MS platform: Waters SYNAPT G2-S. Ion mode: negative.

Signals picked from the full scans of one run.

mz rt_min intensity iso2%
307.118 6.94 3.9e2 -
381.028 6.94 2.9e2 -
602.225 6.94 2.6e2 -
367.212 6.94 2.5e2 -
343.142 6.94 2.3e2 -
319.177 6.96 2.5e3 -
397.060 6.96 1.4e3 -
351.218 6.96 1.1e3 -
283.119 6.96 1.1e3 -
393.191 6.96 8.2e2 -
349.200 6.96 6.1e2 -
367.177 6.96 5.5e2 -
130.966 6.96 4.7e2 -
314.055 6.96 4.2e2 -
559.115 6.96 3.7e2 -
259.030 6.96 3.2e2 -
299.096 6.99 1.5e3 -
308.126 6.99 7.0e2 -
407.169 6.99 4.8e2 -
411.206 6.99 3.0e2 -
555.121 6.99 2.5e2 -
544.296 7.00 3.7e3 6
401.219 7.00 2.5e3 -
331.249 7.00 1.2e3 -
268.119 7.00 8.5e2 -
347.186 7.00 4.2e2 -
279.160 7.00 3.8e2 -
260.989 7.00 3.0e2 -
405.265 7.02 2.4e3 -
443.230 7.02 6.1e2 -
1003.193 7.02 3.6e2 -
1004.218 7.02 2.3e2 -
285.172 7.04 1.4e3 -
301.165 7.04 1.0e3 -
356.153 7.04 5.3e2 -
461.220 7.04 3.7e2 -
347.165 7.06 1.1e3 -
353.197 7.06 7.4e2 -
325.202 7.06 5.8e2 -
501.097 7.06 3.5e2 -
276.127 7.06 3.2e2 -
270.116 7.06 2.7e2 -
222.113 7.06 2.7e2 -
391.176 7.06 2.6e2 -
602.231 7.06 2.5e2 -
241.144 7.06 2.3e2 -
256.156 7.07 1.6e3 -
279.124 7.07 1.3e3 -
262.107 7.07 1.3e3 -
250.145 7.07 1.2e3 -
241.018 7.07 8.2e2 -
653.262 7.07 5.5e2 -
393.157 7.07 5.0e2 -
526.287 7.07 4.1e2 -
225.075 7.07 3.0e2 -
427.198 7.07 2.9e2 -
261.113 7.07 2.6e2 -
178.984 7.07 2.6e2 -
179.072 7.07 2.4e2 -
157.087 7.09 3.5e3 -
1003.511 7.09 9.5e2 -
337.164 7.09 3.2e2 -
348.182 7.09 2.7e2 -
343.138 7.09 2.4e2 -
400.146 7.09 2.3e2 -
365.164 7.11 2.4e3 -
549.235 7.11 1.8e3 -
309.207 7.11 8.6e2 -
543.045 7.11 2.6e2 -
317.069 7.11 2.5e2 -
376.995 7.12 6.7e2 -
265.108 7.12 2.9e2 -
169.123 7.12 2.8e2 -
350.172 7.12 2.7e2 -
527.055 7.12 2.6e2 -
389.172 7.12 2.4e2 -
554.101 7.12 2.2e2 -
164.071 7.14 1.1e3 -
268.155 7.14 9.2e2 -
116.035 7.14 8.6e2 -
376.998 7.14 7.3e2 -
297.040 7.14 4.3e2 -
338.159 7.14 4.1e2 -
527.048 7.14 3.7e2 -
296.186 7.14 3.2e2 -
393.192 7.17 4.6e3 -
329.233 7.17 4.3e3 -
264.124 7.17 2.0e3 -
395.138 7.17 9.3e2 -
359.186 7.17 7.3e2 -
147.045 7.17 3.5e2 -
334.012 7.17 3.5e2 -
204.980 7.17 2.8e2 -
427.070 7.19 2.6e3 -
275.005 7.19 2.4e3 -
225.149 7.19 2.2e3 -
307.190 7.19 1.4e3 -
361.140 7.19 7.8e2 -
263.128 7.19 5.0e2 -
327.089 7.19 4.3e2 -
351.056 7.19 3.2e2 -
588.212 7.19 2.3e2 -
238.145 7.20 4.0e3 -
295.155 7.20 2.3e3 -
289.020 7.20 1.7e3 -
294.170 7.20 1.2e3 -
425.181 7.20 1.2e3 -
301.082 7.20 1.2e3 -
361.001 7.20 9.4e2 -
313.075 7.20 4.7e2 -
342.138 7.22 1.3e3 -
353.195 7.22 5.5e2 -
349.038 7.22 5.4e2 -
265.145 7.22 3.8e2 -
343.088 7.22 3.6e2 -
405.266 7.22 3.5e2 -
346.169 7.22 3.5e2 -
486.591 7.22 3.4e2 -
956.460 7.22 3.3e2 -
361.128 7.22 2.7e2 -
283.061 7.24 2.5e3 -
333.192 7.24 1.1e3 -
319.122 7.24 7.7e2 -
497.079 7.24 2.9e2 -
439.158 7.24 2.7e2 -
973.201 7.24 2.7e2 -
141.973 7.24 2.6e2 -
195.139 7.26 2.9e3 -
228.160 7.26 1.9e3 -
277.020 7.26 9.8e2 -
268.037 7.26 7.4e2 -
391.152 7.26 6.1e2 -
377.235 7.26 5.4e2 -
614.211 7.26 2.4e2 -
240.160 7.27 2.9e3 -
328.122 7.27 9.8e2 -
395.208 7.27 5.5e2 -
1029.576 7.27 3.2e2 -
582.272 7.29 1.1e3 -
231.033 7.29 7.5e2 -
973.190 7.29 5.9e2 -
311.223 7.29 5.0e2 -
484.271 7.29 4.1e2 -
598.246 7.29 4.0e2 -
835.451 7.29 2.8e2 -
258.038 7.29 2.7e2 -
379.250 7.29 2.6e2 -
413.182 7.31 4.1e3 -
252.160 7.31 1.7e3 -
677.354 7.31 1.7e3 -
254.997 7.31 1.0e3 -
294.132 7.31 9.3e2 -
223.170 7.31 7.4e2 -
113.024 7.31 5.4e2 -
353.122 7.31 4.0e2 -
323.151 7.31 4.0e2 -
223.040 7.31 3.7e2 -
175.040 7.31 3.4e2 -
173.997 7.31 3.2e2 -
321.132 7.31 2.4e2 -
252.042 7.32 1.8e3 -
311.186 7.32 1.5e3 -
288.000 7.32 9.2e2 -
314.106 7.32 3.7e2 -
257.012 7.32 3.3e2 -
765.444 7.35 1.9e3 -
253.144 7.35 1.9e3 -
553.103 7.35 1.5e3 -
268.155 7.35 8.3e2 -
1083.534 7.35 8.3e2 -
393.029 7.35 7.6e2 -
471.085 7.35 4.7e2 -
325.203 7.35 4.5e2 -
496.274 7.37 4.2e3 10
377.034 7.37 1.3e3 -
413.219 7.37 1.1e3 -
279.159 7.37 6.5e2 -
369.192 7.37 4.9e2 -
675.339 7.37 3.6e2 -
533.230 7.37 3.1e2 -
297.076 7.37 2.9e2 -
362.982 7.37 2.2e2 -
309.134 7.39 1.9e3 -
264.124 7.39 1.8e3 -
227.129 7.39 1.8e3 -
391.285 7.39 1.6e3 -
470.186 7.39 5.2e2 -
353.035 7.39 5.0e2 -
314.052 7.39 4.8e2 -
513.071 7.39 4.4e2 -
407.168 7.39 3.9e2 -
312.127 7.39 3.1e2 -
363.181 7.40 3.0e3 -
353.124 7.40 1.5e3 -
285.040 7.40 1.1e3 -
193.087 7.40 7.8e2 -
199.996 7.40 7.4e2 -
527.037 7.40 5.2e2 -
377.196 7.40 4.9e2 -
541.033 7.40 4.7e2 -
